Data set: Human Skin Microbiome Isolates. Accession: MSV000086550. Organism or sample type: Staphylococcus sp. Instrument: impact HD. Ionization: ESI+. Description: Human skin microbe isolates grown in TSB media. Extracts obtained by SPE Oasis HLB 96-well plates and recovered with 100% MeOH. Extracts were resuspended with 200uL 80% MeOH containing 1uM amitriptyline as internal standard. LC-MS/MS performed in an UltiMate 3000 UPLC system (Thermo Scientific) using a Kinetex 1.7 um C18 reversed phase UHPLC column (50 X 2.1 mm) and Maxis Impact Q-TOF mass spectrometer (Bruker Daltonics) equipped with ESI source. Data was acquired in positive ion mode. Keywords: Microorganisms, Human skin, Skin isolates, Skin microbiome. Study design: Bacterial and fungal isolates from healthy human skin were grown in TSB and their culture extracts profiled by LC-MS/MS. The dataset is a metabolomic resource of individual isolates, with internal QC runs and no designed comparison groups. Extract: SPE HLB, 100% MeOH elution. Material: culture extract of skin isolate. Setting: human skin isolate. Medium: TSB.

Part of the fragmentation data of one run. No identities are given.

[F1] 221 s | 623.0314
strong (>30%): 477.9861 540.0043 558.0143 623.0313
medium (5-30%): 269.9236 289.9312 331.9439 351.9503 353.9467 393.9628 413.9710 415.9671 455.9830 457.9786 475.9898 541.0062
weak (<5%): 125.9646 287.9346 290.9164 291.9276 373.9567 395.9596 559.0208

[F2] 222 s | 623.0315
strong (>30%): 477.9860 540.0037 558.0153 623.0310
medium (5-30%): 269.9237 289.9313 291.9254 331.9433 351.9507 373.9575 393.9636 395.9602 413.9720 415.9665 455.9825 457.9796 475.9900 541.0055
weak (<5%): 125.9648 287.9358 290.9146 329.9476 333.9389 349.9551 352.9353 353.9478

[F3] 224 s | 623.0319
strong (>30%): 477.9853 540.0037 558.0139 623.0311
medium (5-30%): 289.9315 331.9447 351.9504 393.9632 413.9701 415.9672 455.9828 457.9799 475.9895 541.0062
weak (<5%): 333.9395

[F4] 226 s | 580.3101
strong (>30%): 70.0303 86.0638 118.0586 169.1115 231.1536 424.2070 500.2808
medium (5-30%): 84.0122 167.0593 195.0549 197.1092 213.0703 241.0651 338.1263 433.8730 478.2291 499.2411 500.9519

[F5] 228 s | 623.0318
strong (>30%): 477.9853 540.0040 558.0147 623.0319
medium (5-30%): 289.9293 331.9439 351.9492 393.9629 395.9590 413.9700 415.9662 455.9822 457.9793 475.9891 541.0076
weak (<5%): 291.9273 353.9471

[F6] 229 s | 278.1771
strong (>30%): 91.0229 105.0403 117.0420 155.0620 178.0568 179.0642 191.0656 204.0739 205.0824 218.0914 233.1160 278.1766
medium (5-30%): 84.0482 106.0438 115.0262 118.0454 129.0434 141.0451 190.0583 192.0714 193.0808 203.0668 206.0854 217.0834 219.0947 234.1195
weak (<5%): 92.0266 103.0245 128.0358 153.0459 156.0658 165.0479 180.0677 207.0982 216.0756 231.0997

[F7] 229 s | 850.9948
strong (>30%): 86.0641 169.1115 183.1298 211.1268 231.1532 324.2168 338.1253 409.2023 437.1979 438.2008 441.3033 550.2847
medium (5-30%): 70.0298 170.1167 189.0678 197.1094 232.1568 263.1247 310.1289 310.2017 339.1260 410.2035 442.3043 508.2728 509.2703 522.2906 551.2902 607.3113 608.3123 616.3737 630.8413 644.0128 679.3630 711.3938 730.9573 792.9583

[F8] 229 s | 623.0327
strong (>30%): 477.9848 540.0032 558.0152 623.0315
medium (5-30%): 269.9227 289.9303 331.9437 351.9510 393.9640 413.9701 415.9661 455.9824 457.9808 475.9893 541.0073
weak (<5%): 287.9349 291.9261 373.9556 395.9601 478.9829

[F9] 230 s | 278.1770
strong (>30%): 91.0228 105.0404 117.0420 155.0621 178.0566 179.0641 191.0656 203.0668 204.0742 205.0822 218.0913 233.1158 278.1769
medium (5-30%): 84.0483 103.0248 115.0260 118.0454 129.0437 141.0450 190.0575 192.0715 193.0805 206.0857 217.0834 219.0950 234.1200
weak (<5%): 92.0261 106.0439 128.0347 153.0463 156.0657 180.0676 202.0584 207.0972 216.0750 231.1003

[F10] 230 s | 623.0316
strong (>30%): 477.9853 540.0037 623.0316
medium (5-30%): 289.9316 331.9437 351.9506 393.9632 413.9697 415.9656 455.9819 457.9796 475.9897 541.0056 558.0153
weak (<5%): 269.9242 353.9457 395.9595

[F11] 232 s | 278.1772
strong (>30%): 91.0229 105.0404 117.0422 155.0626 178.0563 179.0641 191.0656 203.0668 204.0758 205.0815 218.0919 233.1156 278.1769
medium (5-30%): 106.0440 115.0272 118.0457 129.0438 141.0446 153.0473 156.0652 190.0581 192.0702 193.0810 206.0847 216.0762 217.0823 219.0946 231.1005 234.1190
weak (<5%): 79.0203 84.0480 92.0261 103.0242 130.0477 130.9713 207.0955

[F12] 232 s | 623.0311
strong (>30%): 477.9843 540.0035 558.0146 623.0309
medium (5-30%): 289.9300 331.9431 351.9507 393.9624 413.9710 415.9648 455.9822 475.9890 541.0074
weak (<5%): 287.9367 329.9467 353.9456 373.9564 395.9604 457.9784

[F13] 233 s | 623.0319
strong (>30%): 477.9850 540.0037 558.0146 623.0308
medium (5-30%): 287.9350 289.9302 290.9154 291.9272 331.9418 351.9499 353.9460 393.9634 413.9696 415.9659 455.9822 457.9789 475.9893 541.0071
weak (<5%): 125.9649 245.9211 269.9231 311.9366 329.9478 333.9401 373.9567 395.9594 478.9859

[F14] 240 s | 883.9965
strong (>30%): 86.0641 120.0529 223.0901 328.1771 370.1667 556.3004 668.3783
medium (5-30%): 129.0771 166.0651 185.1458 186.1041 205.0770 215.0865 229.1011 299.1969 300.1758 329.1803 344.1385 371.1728 399.2553 412.2840 427.2512 443.2080 446.2708 457.2263 543.3149 598.3923 643.3254 669.3793 670.3823 700.3510 781.4611 782.4744 799.4214 880.5283 883.9998

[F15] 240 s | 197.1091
strong (>30%): 70.0306 98.0295 124.0848 154.0506 169.1111 197.1094
medium (5-30%): 72.0466 92.9891 100.0458 111.9989 125.0872 130.9768 133.0502 137.0473 141.1126 153.0434 155.0564 176.9580 180.0768 195.0894

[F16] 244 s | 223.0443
strong (>30%): 190.9809 207.0146 208.9934
medium (5-30%): 73.0121 91.0245 130.9747 148.9953 150.9971 169.0125 191.9816 192.9815 208.0158 209.9935 210.9900
weak (<5%): 116.9599 136.9837 164.9639 189.0031 194.9765 196.9569 212.9975

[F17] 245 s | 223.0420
strong (>30%): 130.9749 190.9821 207.0138 208.9927
medium (5-30%): 148.9862 151.0019 167.9726 169.0135 192.9796 208.0146 209.9958

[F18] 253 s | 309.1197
strong (>30%): 309.1192
medium (5-30%): 115.0084
weak (<5%): 130.9757 148.9904 198.9639

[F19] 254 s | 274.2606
strong (>30%): 274.2603
medium (5-30%): 88.0435 106.0565 256.2493
weak (<5%): 70.0318 102.0621 107.0553 134.9680 148.9910 203.0644 211.1304 230.2306 257.2522

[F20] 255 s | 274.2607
strong (>30%): 274.2605
medium (5-30%): 70.0313 88.0440 102.0618 106.0576 256.2487
weak (<5%): 130.9766 141.0432 148.9900 191.0645 192.0693 257.2508

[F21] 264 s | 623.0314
strong (>30%): 477.9845 540.0031 558.0141 623.0316
medium (5-30%): 289.9318 331.9434 351.9499 393.9625 413.9702 415.9658 455.9822 457.9786 475.9895 541.0072
weak (<5%): 125.9655 269.9235 287.9338 290.9156 291.9283 353.9475 373.9567 395.9578

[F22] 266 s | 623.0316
strong (>30%): 477.9846 540.0034 558.0152 623.0319
medium (5-30%): 287.9347 289.9294 331.9436 351.9510 393.9636 413.9704 415.9671 455.9827 457.9796 475.9900 541.0068
weak (<5%): 269.9230 290.9153 291.9283 309.9410 311.9379 329.9471 333.9386 353.9448 373.9565 395.9593 478.9861

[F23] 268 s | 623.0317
strong (>30%): 477.9845 540.0043 558.0145 623.0317
medium (5-30%): 289.9305 331.9428 351.9501 393.9631 413.9700 415.9661 455.9820 457.9780 475.9892 541.0086
weak (<5%): 333.9390 353.9451 373.9549

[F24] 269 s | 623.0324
strong (>30%): 477.9854 540.0038 558.0143 623.0314
medium (5-30%): 289.9295 331.9435 351.9511 373.9565 393.9640 413.9696 415.9657 455.9824 457.9786 475.9894 541.0070
weak (<5%): 269.9230 291.9265 333.9399 353.9483

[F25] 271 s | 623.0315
strong (>30%): 477.9859 540.0040 558.0155 623.0312
medium (5-30%): 269.9232 289.9313 331.9435 351.9493 393.9640 413.9709 415.9660 455.9834 457.9791 475.9886 541.0063
weak (<5%): 125.9649 287.9350 290.9142 291.9253 311.9366 333.9409 352.9356 353.9478 373.9560 395.9598 478.9771 559.0171

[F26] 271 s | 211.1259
strong (>30%): 70.0302 86.0637 98.0291 114.0624 138.1034 154.0510 183.1287 211.1263
medium (5-30%): 98.9471 110.0300 137.0472 140.1191 153.0436 155.0565 155.1325 165.1186 166.1012 194.0953

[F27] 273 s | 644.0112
strong (>30%): 437.1866 644.0109
medium (5-30%): 341.2567 438.1914

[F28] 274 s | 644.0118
strong (>30%): 437.1893 644.0086
medium (5-30%): 148.9860 171.0586 438.1933 439.1955
weak (<5%): 130.9777 217.1251

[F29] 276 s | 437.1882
strong (>30%): 437.1886
medium (5-30%): 397.1778
weak (<5%): 129.0744 130.9742 148.9883 167.0015 187.0067 223.0327 277.1234 303.1078 398.1820 415.1836 416.1756

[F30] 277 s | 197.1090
strong (>30%): 70.0297 98.0300 124.0849 154.0495 197.1091
medium (5-30%): 72.0468 100.0442 111.9978 112.9627 125.0889 141.1128 149.0845 153.0424 169.1106 180.0763
weak (<5%): 110.0299 153.1158

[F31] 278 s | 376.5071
strong (>30%): 130.9754 358.1878
medium (5-30%): 148.9884 167.0028 211.0604 223.0309 302.1238 319.1275 343.1611 344.1653 359.1917 360.1942
weak (<5%): 154.9925 166.9570 179.0307 195.0677 211.1212 212.0640

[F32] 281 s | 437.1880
strong (>30%): 437.1873
medium (5-30%): 303.1073
weak (<5%): 127.0626 130.9749 148.9881 176.9822 304.1167 435.2555

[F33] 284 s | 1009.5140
strong (>30%): 344.1471
medium (5-30%): 212.0852 247.0879 327.1196 345.1494 525.1646 644.2704
weak (<5%): 133.0352 184.0889 230.0591 326.1357 328.1198 346.1522 360.0739 378.0879 624.2367 627.2408 645.2637 743.3250

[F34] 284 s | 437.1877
strong (>30%): 437.1912
medium (5-30%): 130.9736 303.1073
weak (<5%): 86.0647 129.0753 134.9683 148.9878

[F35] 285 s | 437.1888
strong (>30%): 437.1877
medium (5-30%): 70.0299 130.9756 303.1067
weak (<5%): 223.0293 304.1156

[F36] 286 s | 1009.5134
strong (>30%): 344.1480
medium (5-30%): 212.0836 247.0882 327.1216 345.1494 525.1642
weak (<5%): 150.9842 168.9982 184.0860 195.0535 213.1408 229.0770 310.0930 378.0905 513.2021 530.2176 624.2371 625.2338 644.2770 734.2944

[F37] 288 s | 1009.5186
strong (>30%): 344.1467
medium (5-30%): 171.0409 212.0856 247.0892 327.1189 345.1536 603.0430 1006.5452

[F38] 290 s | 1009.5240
strong (>30%): 344.1467
medium (5-30%): 212.0857 327.1217 345.1479 378.0911 644.2530 1003.8408
weak (<5%): 1003.5221

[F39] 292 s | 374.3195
strong (>30%): 255.2172
medium (5-30%): 130.9746 148.9875 223.0340 256.2213
weak (<5%): 98.9442 112.9627 167.0007 257.2215

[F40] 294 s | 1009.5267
strong (>30%): 344.1469
medium (5-30%): 129.0753 167.0608 212.0849 247.0901 327.1204 345.1476 357.2434 627.2359 644.2726 857.4249 1003.5235 1009.5245
